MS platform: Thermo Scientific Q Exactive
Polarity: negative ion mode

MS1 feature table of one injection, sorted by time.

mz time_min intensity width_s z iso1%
194.906 3.22 5.0e4 26 - -
121.072 3.22 4.6e4 44 - -
121.972 3.22 4.0e4 7 - -
141.092 3.22 3.8e4 29 - -
227.093 3.22 3.4e4 23 - -
273.000 3.22 3.4e4 7 - -
244.119 3.22 3.4e4 5 - -
259.082 3.22 3.0e4 5 - -
271.004 3.23 3.1e5 9 - -
252.055 3.23 2.0e5 7 - -
71.014 3.23 1.9e5 9 - -
201.077 3.23 1.5e5 20 - -
189.077 3.23 1.4e5 11 - -
150.023 3.23 7.3e4 7 - -
143.035 3.23 7.2e4 17 - -
236.973 3.23 6.8e4 5 - -
170.046 3.23 6.5e4 7 - -
179.056 3.23 5.5e4 10 - -
250.039 3.23 4.8e4 5 - -
95.980 3.23 4.4e4 25 - -
194.997 3.23 4.2e4 7 - -
80.965 3.23 3.6e4 13 - -
167.002 3.23 3.3e4 7 - -
123.963 3.24 2.1e5 5 - -
203.093 3.24 1.3e5 11 - -
124.991 3.24 5.8e4 8 - -
120.987 3.24 4.4e4 48 - -
135.895 3.24 3.5e4 12 - -
118.005 3.24 3.1e4 45 - -
238.039 3.25 1.2e5 10 - -
136.892 3.25 9.8e4 12 - -
203.056 3.25 8.3e4 10 - -
138.971 3.25 7.5e4 16 - -
165.041 3.25 6.9e4 14 - -
235.082 3.25 3.4e4 8 - -
319.140 3.25 3.1e4 10 - -
125.024 3.25 3.1e4 72 - -
187.061 3.26 2.1e5 12 - -
158.009 3.26 7.7e4 17 - -
239.023 3.26 3.7e4 7 - -
